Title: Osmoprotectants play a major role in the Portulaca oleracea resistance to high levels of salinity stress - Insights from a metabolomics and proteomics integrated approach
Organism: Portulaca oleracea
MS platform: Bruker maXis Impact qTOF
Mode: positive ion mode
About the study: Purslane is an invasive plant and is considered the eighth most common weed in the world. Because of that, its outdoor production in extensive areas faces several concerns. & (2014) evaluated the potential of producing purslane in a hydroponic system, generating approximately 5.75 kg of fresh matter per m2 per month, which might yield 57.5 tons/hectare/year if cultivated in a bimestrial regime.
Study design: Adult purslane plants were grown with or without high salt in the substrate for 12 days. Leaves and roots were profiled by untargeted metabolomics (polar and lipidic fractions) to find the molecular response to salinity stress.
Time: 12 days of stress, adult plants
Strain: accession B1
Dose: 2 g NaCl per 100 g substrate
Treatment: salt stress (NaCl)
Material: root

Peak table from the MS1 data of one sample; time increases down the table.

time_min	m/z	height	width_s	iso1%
3.22	719.458	8.6e2	7	-
3.22	411.364	8.2e2	6	-
3.23	810.604	1.3e3	9	-
3.23	781.056	1.0e3	6	-
3.23	816.925	7.7e2	6	-
3.23	474.832	7.5e2	3	-
3.24	486.307	1.1e3	35	-
3.25	788.624	1.1e3	9	-
3.25	1521.970	7.2e2	7	-
3.25	462.366	7.2e2	7	-
3.25	896.642	7.1e2	6	-
3.26	778.232	1.1e3	31	-
3.26	617.514	8.0e2	6	-
3.26	452.359	7.8e2	7	-
3.26	1013.223	7.4e2	9	-
3.26	341.305	8.7e2	4	-
3.26	983.703	7.8e2	6	-
3.26	839.100	7.0e2	3	-
3.27	489.808	8.7e2	3	-
3.27	453.785	8.0e2	10	-
3.28	483.345	1.3e3	16	-
3.28	722.515	7.5e2	3	-
3.28	739.205	7.1e2	4	-
3.29	911.652	1.3e3	7	-
3.29	425.398	9.9e2	8	-
3.29	377.327	7.4e2	5	-
3.30	916.605	1.4e3	8	-
3.30	481.365	9.0e2	7	-
3.31	910.645	1.4e3	10	-
3.31	406.329	8.7e2	11	-
3.31	700.508	8.0e2	11	-
3.31	751.535	7.8e2	4	-
3.31	335.911	7.7e2	5	-
3.31	299.873	8.9e2	22	-
3.31	720.187	8.5e2	7	-
3.32	360.323	7.9e2	5	-
3.32	354.285	7.5e2	7	-
3.32	362.865	7.5e2	10	-
3.36	745.476	1.0e3	7	-
3.36	308.194	8.9e2	8	-
3.36	378.900	8.9e2	13	-
3.36	855.620	8.1e2	6	-
3.36	781.058	8.0e2	9	-
3.36	739.539	7.5e2	4	-
3.36	438.379	1.3e3	31	-
3.36	681.492	9.7e2	5	-
3.36	954.683	9.6e2	4	79
3.36	372.319	9.1e2	38	-
3.38	701.512	1.0e3	11	-
3.38	663.453	7.5e2	6	-
3.39	816.925	9.1e2	10	-
3.40	936.662	1.4e3	9	-
3.40	295.921	8.8e2	13	-
3.40	371.228	8.5e2	17	-
3.41	479.444	1.0e3	11	-
3.41	324.152	1.0e3	6	-
3.41	509.849	7.1e2	11	-
3.41	942.620	1.3e3	8	-
3.41	642.801	7.1e2	5	-
3.42	937.663	9.5e2	8	-
3.42	413.378	8.1e2	3	-
3.43	523.864	1.2e3	91	-
3.43	468.390	1.1e3	17	-
3.43	603.534	8.6e2	8	-
3.43	471.867	7.8e2	4	-
3.44	471.795	1.3e3	30	-
3.44	489.808	1.0e3	9	-
3.44	809.578	9.8e2	7	89
3.45	955.182	7.1e2	3	-
3.46	751.536	8.8e2	27	-
3.46	425.399	7.9e2	6	-
3.46	771.572	1.3e3	15	-
3.46	466.396	1.2e3	9	-
3.46	860.682	1.1e3	9	-
3.46	479.387	7.4e2	9	-
3.48	373.933	7.2e2	5	-
3.49	722.514	8.4e2	10	81
3.49	340.260	7.1e2	6	-
3.50	882.661	1.0e3	9	73
3.50	896.460	8.2e2	4	-
3.50	477.823	7.6e2	4	-
3.51	506.853	8.2e2	7	-
3.51	575.505	8.1e2	5	-
3.51	700.509	7.7e2	4	143
3.52	868.122	8.0e2	4	-
3.52	300.203	7.8e2	5	-
3.53	918.534	9.0e2	5	-
3.53	1012.718	8.6e2	5	-
3.54	636.469	1.0e3	4	-
3.54	461.363	8.8e2	16	-
3.54	631.511	8.4e2	5	-
3.55	409.441	9.1e2	8	-
3.55	719.856	8.4e2	16	-
3.55	983.697	8.2e2	2	-
3.56	932.499	8.0e2	9	-
3.56	630.508	1.4e3	9	-
3.56	300.895	1.0e3	16	-
3.56	439.392	1.0e3	9	-
3.56	377.326	7.3e2	8	-
3.58	743.541	1.4e3	11	66
3.58	430.912	1.1e3	16	-
3.60	849.542	1.3e3	10	-
3.61	406.329	7.7e2	3	-
3.61	797.529	1.4e3	11	-
3.61	1222.990	8.3e2	3	-
3.61	341.305	7.6e2	9	-
3.62	758.883	1.2e3	22	-
3.62	331.922	1.2e3	7	-
3.63	299.873	1.0e3	10	-
3.63	360.322	7.4e2	14	-
3.64	773.596	1.0e3	8	-
3.64	897.140	8.1e2	10	-
3.65	758.221	8.8e2	5	-
3.66	345.141	1.2e3	25	-
3.66	662.149	7.7e2	4	-
3.66	959.965	7.0e2	5	-
3.66	586.555	1.0e3	15	-
3.67	925.662	7.7e2	10	-
3.67	373.934	7.7e2	9	-
3.69	954.683	1.1e3	25	-
3.69	315.157	9.2e2	21	-
3.70	794.525	1.1e3	7	-
3.70	778.232	1.0e3	7	-
3.70	371.229	9.1e2	4	-
3.72	575.467	1.3e3	4	-
3.72	722.513	9.5e2	12	-
3.72	1012.724	7.4e2	12	-
3.73	839.101	7.8e2	3	-
3.73	942.541	7.6e2	9	-
3.74	308.195	8.3e2	3	-
3.74	597.447	8.0e2	7	-
3.74	571.387	8.0e2	3	-
3.75	746.569	1.3e3	12	-
3.75	440.870	9.3e2	7	-
3.75	810.079	8.5e2	16	-
3.76	819.537	1.1e3	9	-
3.76	955.185	7.5e2	5	-
3.77	778.566	1.2e3	10	-
3.78	468.391	1.3e3	20	-
3.79	798.609	1.2e3	7	-
3.79	587.466	1.1e3	15	-
3.79	804.563	1.1e3	9	-
3.79	300.930	1.0e3	5	-
3.79	330.175	7.4e2	10	-
3.80	909.525	1.3e3	8	-
3.80	929.503	7.4e2	7	-
3.81	523.864	1.2e3	75	-
3.81	353.267	1.0e3	42	-
3.81	438.379	8.6e2	11	-
3.81	371.229	8.6e2	6	-
3.82	306.894	1.1e3	24	-
3.82	299.873	9.7e2	18	-
3.82	495.833	9.2e2	10	-
3.82	359.316	8.6e2	38	-
3.82	295.919	8.3e2	6	-
3.82	867.620	8.2e2	11	-
3.83	406.329	9.0e2	11	-
3.83	373.933	8.4e2	16	-
3.83	838.599	7.8e2	18	-
3.83	757.554	7.7e2	4	-
3.83	959.965	7.2e2	8	-
3.85	378.900	1.0e3	40	-
3.85	623.031	8.3e2	13	-
3.85	479.237	7.0e2	4	-
3.86	486.307	1.4e3	56	-
3.86	720.190	1.0e3	25	-
3.86	751.535	9.2e2	5	-
3.86	730.539	9.1e2	8	-
3.86	897.142	8.2e2	12	-
3.86	926.166	7.6e2	8	-
3.88	642.468	9.9e2	8	-
3.88	781.059	8.3e2	6	-
3.89	415.273	8.7e2	19	-
3.89	1012.724	7.3e2	4	-
3.91	489.395	9.8e2	9	-
3.91	315.156	9.7e2	12	-
3.91	816.924	9.4e2	6	-
3.91	722.515	8.3e2	12	-
3.91	421.402	1.3e3	8	-
3.92	984.203	1.2e3	11	-
3.92	797.579	1.2e3	22	-
3.92	381.410	1.1e3	7	-
3.92	490.861	9.9e2	21	-
3.93	925.662	1.0e3	24	-
3.93	810.595	1.0e3	12	-
3.93	777.897	9.7e2	13	-
3.93	308.193	8.3e2	7	-
3.93	506.852	7.4e2	5	-
3.93	955.184	7.2e2	5	-
3.95	300.896	8.7e2	8	-
3.95	809.578	8.1e2	4	-
3.96	998.750	7.1e2	7	-
3.97	468.387	9.1e2	8	-
3.97	681.160	7.7e2	3	-
3.97	816.587	7.6e2	9	-
3.98	882.736	9.2e2	4	-
3.98	881.737	9.0e2	4	-
3.98	446.372	8.4e2	12	-
3.99	438.379	9.9e2	32	-
3.99	353.266	7.6e2	14	-
4.00	393.296	1.1e3	15	-
4.00	739.201	9.9e2	3	-
4.00	664.465	8.4e2	6	-
4.01	897.145	7.5e2	2	-
4.01	362.866	9.0e2	15	-
4.01	526.431	7.8e2	4	-
4.02	495.833	1.0e3	9	-
4.02	739.870	8.1e2	8	-
4.03	1012.724	8.4e2	6	-
4.03	803.563	7.6e2	3	-
4.04	983.703	1.1e3	15	-
4.04	816.925	1.0e3	31	-
4.04	778.566	9.1e2	4	-
4.05	661.813	8.4e2	11	77
4.05	954.697	7.8e2	3	-
4.06	855.618	1.3e3	15	46
4.06	797.579	1.2e3	22	-
4.06	315.157	1.1e3	5	-
4.06	441.430	9.5e2	9	-
4.07	471.795	9.9e2	18	-
4.07	639.486	8.4e2	7	-
4.07	810.589	7.4e2	3	-
4.07	817.261	7.4e2	14	-
4.09	615.496	1.1e3	8	-
4.09	896.641	1.0e3	35	-
4.09	835.938	7.8e2	14	-
4.10	476.382	1.2e3	10	-
4.10	751.534	9.6e2	11	-
4.10	330.175	8.8e2	3	-
4.10	1013.225	8.0e2	42	-
4.11	300.896	1.1e3	28	-
4.11	299.873	9.6e2	16	-
4.11	959.965	7.6e2	5	-
4.12	739.204	1.1e3	7	-
4.12	509.849	1.0e3	17	-
4.12	1071.267	8.6e2	8	-
4.13	595.454	1.2e3	11	-
4.13	493.422	1.1e3	9	-
4.13	810.079	9.8e2	14	-
4.13	497.360	9.1e2	9	-
4.13	406.328	8.8e2	15	-
4.13	461.363	8.6e2	24	-
4.14	372.320	1.0e3	13	-
4.15	300.928	8.2e2	8	-
4.15	642.803	8.0e2	4	-
4.15	506.854	7.6e2	11	-
4.16	339.346	1.3e3	72	-
4.16	763.594	1.1e3	9	-
4.16	354.284	9.5e2	38	-
4.16	867.618	9.2e2	10	-
4.16	836.609	8.4e2	8	-
4.16	723.016	8.1e2	13	-
4.16	984.206	8.0e2	13	-
4.16	468.389	8.6e2	14	-
4.17	388.255	1.3e3	80	-
4.17	526.336	1.0e3	4	-
4.17	324.152	8.0e2	10	-
4.17	817.261	7.4e2	14	-
4.18	1012.722	1.1e3	7	-
4.18	836.273	8.9e2	19	-
4.18	1042.250	8.7e2	5	-
4.19	525.334	1.2e3	10	-
4.19	436.278	1.1e3	54	-
4.19	432.280	7.1e2	5	-
4.20	415.270	9.6e2	4	-
4.20	433.331	8.6e2	21	-
4.20	722.515	8.1e2	16	-
4.21	527.350	1.5e3	11	-
4.21	700.508	9.5e2	27	-
4.21	453.343	9.2e2	4	-
4.21	778.232	8.6e2	24	-
4.21	306.895	7.4e2	3	-
4.21	468.478	1.2e3	19	-
4.21	295.300	9.7e2	36	-
4.21	367.113	8.6e2	6	-
4.21	781.058	8.0e2	14	-
4.22	373.934	8.8e2	10	-
4.22	752.037	8.6e2	4	-
4.22	397.272	7.8e2	6	-
4.22	297.242	7.2e2	8	-
4.23	359.316	8.7e2	21	-
4.23	505.458	8.0e2	7	-
4.23	918.541	8.0e2	7	-
4.24	553.459	1.0e3	11	-
4.24	838.599	9.2e2	4	103
4.24	490.860	9.0e2	23	-
4.25	451.451	1.2e3	25	-
4.25	835.937	7.4e2	4	-
4.26	661.813	1.0e3	9	-
4.26	473.433	7.6e2	4	-
4.26	894.315	8.8e2	5	-
4.26	777.897	7.1e2	10	-
4.27	372.319	8.8e2	13	-
4.27	360.322	8.6e2	10	-
4.27	719.855	7.2e2	6	-
4.28	329.005	1.4e3	7	-
4.28	681.496	1.1e3	11	-
4.28	867.620	1.0e3	10	-
4.28	553.459	1.0e3	11	-
4.28	308.193	7.4e2	6	-
4.29	897.142	1.2e3	21	-
4.29	430.912	1.1e3	44	-
4.29	477.822	8.0e2	6	-
4.29	969.647	7.7e2	3	-
4.29	662.148	7.4e2	15	-
4.30	954.683	8.9e2	20	-
4.31	431.241	1.2e3	26	-
4.31	1521.970	8.1e2	2	-
4.31	779.564	8.8e2	2	-
4.32	341.305	9.0e2	16	-
4.32	492.882	7.2e2	9	-
4.32	623.032	7.1e2	9	-
4.33	505.459	1.1e3	7	-
4.33	739.204	9.8e2	4	-
4.33	955.683	8.4e2	8	-
4.33	952.690	7.5e2	5	-
4.34	570.456	7.7e2	4	-
4.34	521.433	7.6e2	17	-
4.35	797.914	8.7e2	24	-
4.36	324.152	8.0e2	10	-
4.36	491.420	1.3e3	9	-
4.36	766.537	1.0e3	8	-
4.36	475.450	8.9e2	10	-
4.36	549.406	8.0e2	9	-
4.36	300.931	7.8e2	6	-
4.37	470.493	1.4e3	12	-
4.37	306.893	9.8e2	15	-
4.37	926.665	7.4e2	8	-
4.37	509.846	7.4e2	3	-
4.39	508.478	9.4e2	8	-
4.39	716.640	8.9e2	7	-
4.39	738.622	8.4e2	10	-
4.40	435.456	1.2e3	12	-
4.40	299.874	7.1e2	2	-
4.41	354.284	1.0e3	20	-
4.41	894.317	8.0e2	7	-
4.41	371.228	9.5e2	5	-
4.41	1012.724	8.3e2	5	-
4.42	569.453	8.7e2	6	-
4.43	315.157	1.0e3	20	-
4.43	983.704	9.6e2	15	-
4.43	817.261	9.4e2	22	-
4.44	955.183	1.1e3	8	-
4.44	944.557	8.4e2	8	-
4.46	925.661	8.7e2	16	-
4.46	893.982	8.5e2	5	-
4.47	471.795	1.0e3	23	-
4.47	438.379	8.4e2	2	-
4.48	471.441	1.4e3	10	-
4.49	778.233	1.1e3	7	-
4.49	867.618	8.4e2	7	-
4.49	509.849	7.5e2	5	-
4.49	477.824	7.2e2	4	-
4.50	984.205	1.2e3	54	-
4.50	661.814	9.4e2	16	-
4.50	1070.762	8.3e2	20	-
4.51	509.396	1.4e3	10	-
4.51	461.362	9.4e2	23	-
4.51	701.176	7.9e2	4	-
4.52	719.855	1.1e3	12	-
4.52	437.472	1.1e3	9	-
4.52	286.107	9.3e2	7	-
4.52	433.332	7.5e2	17	-
4.53	372.320	1.0e3	39	-
4.53	983.705	9.6e2	5	-
4.53	836.609	8.7e2	13	-
4.53	751.535	8.0e2	5	-
4.53	1041.742	7.1e2	8	-
4.53	797.244	7.1e2	8	-
4.54	748.584	9.4e2	14	-
4.54	345.137	8.6e2	5	-
4.54	623.119	7.7e2	5	-
4.54	1100.287	7.4e2	11	-
4.54	952.688	7.2e2	4	-
4.55	739.871	1.1e3	5	-
4.55	839.101	8.0e2	11	-
4.56	830.671	1.3e3	9	-
4.56	430.912	1.3e3	26	86
4.56	306.894	1.0e3	8	-
4.56	853.655	9.6e2	8	-
4.56	681.164	7.3e2	4	-
4.56	1042.245	7.1e2	5	-
4.57	926.164	1.1e3	32	-
4.57	693.493	1.0e3	5	-
4.57	623.031	9.7e2	6	-
4.57	662.149	8.6e2	19	-
4.57	800.620	8.1e2	7	-
4.57	458.267	8.0e2	2	-
4.57	1012.723	7.9e2	11	-
4.58	875.302	1.1e3	7	-
4.58	739.537	1.0e3	61	-
4.58	777.897	9.2e2	16	-
4.58	550.627	8.0e2	3	-
4.58	894.317	7.1e2	7	-
4.59	591.498	1.2e3	10	-
4.59	868.626	7.7e2	5	-
4.60	681.829	8.7e2	4	-
4.60	704.412	8.1e2	3	-
4.60	300.896	1.1e3	19	-
4.60	812.618	8.1e2	7	-
